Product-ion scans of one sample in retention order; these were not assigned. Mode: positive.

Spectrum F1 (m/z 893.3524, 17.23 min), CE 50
Peak	mz	Int.
1	466.2745	500
2	467.1873	453
3	487.7727	449
4	546.2557	452
5	553.3055	561
6	612.3911	524
7	637.3386	522
8	654.3596	982
9	767.4407	999
10	777.4188	477

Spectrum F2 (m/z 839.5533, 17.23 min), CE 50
Peak	mz	Int.
1	90.6699	180
2	110.0712	999
3	120.0812	450
4	129.1022	280
5	145.3343	189
6	160.5771	147
7	182.5551	133
8	225.5198	157

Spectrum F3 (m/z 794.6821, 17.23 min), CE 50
Peak	mz	Int.
1	84.0802	944
2	110.0710	999
3	196.1289	618
4	483.9929	724
5	528.8849	650

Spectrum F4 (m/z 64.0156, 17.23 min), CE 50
Peak	mz	Int.
1	57.0896	999

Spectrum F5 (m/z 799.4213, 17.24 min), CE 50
Peak	mz	Int.
1	521.3021	417
2	553.3173	662
3	627.3513	437
4	654.3618	436
5	655.3543	425
6	656.3662	553
7	749.4361	546
8	767.4396	999

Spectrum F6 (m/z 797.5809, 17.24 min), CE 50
Peak	mz	Int.
1	400.1641	391
2	466.2759	287
3	467.1891	318
4	476.2619	300
5	524.2506	450
6	553.3095	494
7	554.2970	302
8	637.3357	436
9	639.3356	297
10	654.3537	999
11	655.3621	599
12	693.3770	346
13	708.3564	273
14	724.3635	298
15	751.4385	279
16	767.4434	977
17	768.4454	513
18	769.4379	286
19	772.4266	429
20	772.9225	311
21	773.4342	279
22	775.4276	279

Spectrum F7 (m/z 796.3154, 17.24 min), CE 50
Peak	mz	Int.
1	553.3105	759
2	654.3598	999
3	744.7657	583
4	767.4484	787

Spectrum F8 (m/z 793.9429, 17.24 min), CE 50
Peak	mz	Int.
1	110.0709	999
2	180.9440	735
3	241.7195	757
4	559.8338	660

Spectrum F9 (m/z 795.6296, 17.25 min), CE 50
Peak	mz	Int.
1	84.0806	700
2	110.0710	999
3	120.0809	440
4	234.8723	282
5	270.8384	300
6	505.1306	306

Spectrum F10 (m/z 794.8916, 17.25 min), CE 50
Peak	mz	Int.
1	100.5200	732
2	109.1869	747
3	110.0716	999
4	170.7197	690
5	228.4231	955
6	301.0083	698
7	445.0013	697
8	449.6373	685

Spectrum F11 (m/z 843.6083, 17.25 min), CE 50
Peak	mz	Int.
1	410.2346	302
2	492.2988	335
3	538.2327	372
4	654.3563	999
5	767.4440	784
6	772.4212	510
7	813.9303	379

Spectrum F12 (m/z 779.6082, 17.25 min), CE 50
Peak	mz	Int.
1	521.4675	795
2	580.8932	999

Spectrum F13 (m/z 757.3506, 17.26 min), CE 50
Peak	mz	Int.
1	445.2094	453
2	467.1865	317
3	553.3094	337
4	579.3113	213
5	593.3297	249
6	621.3452	251
7	631.8348	247
8	654.3591	999
9	656.3680	382
10	671.6146	248
11	693.3840	640
12	721.3895	246
13	749.4365	314
14	751.4198	277

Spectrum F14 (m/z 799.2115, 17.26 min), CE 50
Peak	mz	Int.
1	524.2402	687
2	553.3089	826
3	554.2888	633
4	654.3658	672
5	699.7182	715
6	767.4345	999
7	772.4221	757
8	799.2157	997

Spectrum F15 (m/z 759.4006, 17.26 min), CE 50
Peak	mz	Int.
1	654.3590	683
2	753.2108	999

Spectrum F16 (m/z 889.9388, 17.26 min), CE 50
Peak	mz	Int.
1	445.2099	173
2	458.2401	168
3	497.2146	247
4	524.2457	306
5	553.3045	344
6	554.2856	204
7	654.3619	605
8	656.8559	175
9	726.3826	201
10	732.4175	197
11	749.4409	246
12	750.4271	261
13	762.4222	227
14	767.4376	999
15	813.4125	215
16	820.4717	195
17	841.9461	231
18	866.5111	267
19	877.4571	332
20	886.4868	199

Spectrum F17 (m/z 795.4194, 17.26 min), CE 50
Peak	mz	Int.
1	86.0965	838
2	110.0711	999
3	497.7344	471
4	680.4532	427

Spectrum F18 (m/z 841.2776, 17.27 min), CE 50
Peak	mz	Int.
1	400.1621	208
2	445.2068	222
3	466.2779	209
4	467.1881	325
5	524.2502	263
6	538.2283	265
7	553.3124	505
8	621.3429	211
9	637.3297	309
10	654.3594	939
11	655.3635	360
12	693.3863	275
13	726.3882	210
14	749.4424	299
15	750.4261	219
16	767.4407	999
17	768.4457	353
18	772.4263	271
19	772.9252	346
20	775.4352	224
21	820.4879	251
22	831.4593	231

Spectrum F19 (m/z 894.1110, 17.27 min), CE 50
Peak	mz	Int.
1	515.7220	577
2	654.3668	999
3	782.9313	575
4	820.4832	670

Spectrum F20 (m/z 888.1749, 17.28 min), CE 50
Peak	mz	Int.
1	110.0707	999
2	120.0810	349
3	129.1021	244
4	160.1064	183

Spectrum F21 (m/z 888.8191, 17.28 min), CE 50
Peak	mz	Int.
1	110.0709	999
2	120.0810	344
3	129.1023	346
4	284.7427	118

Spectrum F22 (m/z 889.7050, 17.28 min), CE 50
Peak	mz	Int.
1	506.0071	628
2	767.4499	999
3	858.5406	800

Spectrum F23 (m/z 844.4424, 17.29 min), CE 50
Peak	mz	Int.
1	420.8201	719
2	518.4709	720
3	768.4339	999

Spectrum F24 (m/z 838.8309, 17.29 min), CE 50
Peak	mz	Int.
1	110.0710	999
2	120.0812	443
3	129.1026	380
4	136.0761	246
5	143.9424	159
6	220.8195	152
7	284.0341	162
8	526.3196	188

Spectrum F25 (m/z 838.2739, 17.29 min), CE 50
Peak	mz	Int.
1	94.1834	408
2	104.1674	325
3	105.9707	338
4	110.0712	999
5	119.9362	315
6	163.5382	337
7	228.4223	616

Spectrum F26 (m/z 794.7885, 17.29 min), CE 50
Peak	mz	Int.
1	86.9971	778
2	110.0712	999
3	112.9455	863
4	122.9379	926
5	301.0522	827
6	382.7033	889

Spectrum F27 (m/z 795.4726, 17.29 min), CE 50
Peak	mz	Int.
1	86.0965	434
2	91.9924	456
3	110.0713	999
4	120.0809	425
5	289.7874	395
6	702.6765	440
7	750.5244	486

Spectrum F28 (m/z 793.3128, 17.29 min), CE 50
Peak	mz	Int.
1	89.9259	845
2	101.0922	856
3	110.0726	944
4	179.0260	904
5	198.1730	882
6	201.0693	945
7	252.2077	876
8	293.3385	874
9	300.0716	798
10	379.8123	906
11	402.2983	860
12	486.8298	999
13	492.5388	832
14	521.4325	813
15	529.5016	820
16	548.7991	899
17	618.8711	808
18	629.0018	860
19	652.1334	826
20	668.6111	873
21	757.4139	927
22	766.2867	933

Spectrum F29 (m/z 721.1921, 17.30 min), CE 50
Peak	mz	Int.
1	722.5806	796
2	5168.4067	999

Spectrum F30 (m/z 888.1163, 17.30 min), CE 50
Peak	mz	Int.
1	403.6805	846
2	451.9547	699
3	454.2409	837
4	455.4164	719
5	467.8799	710
6	473.6622	741
7	477.2080	836
8	485.0219	785
9	492.1465	740
10	508.3786	704
11	523.2375	860
12	535.8395	775
13	586.6389	783
14	639.6884	743
15	678.6506	712
16	680.1391	738
17	701.5201	999
18	744.3215	736
19	833.4270	748

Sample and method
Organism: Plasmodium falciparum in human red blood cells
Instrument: Thermo Orbitrap Exploris 240
Strain: PfD7-GFP
Material: red blood cells
Dose: 41 µM
Time: 8 h
Health: infected
Run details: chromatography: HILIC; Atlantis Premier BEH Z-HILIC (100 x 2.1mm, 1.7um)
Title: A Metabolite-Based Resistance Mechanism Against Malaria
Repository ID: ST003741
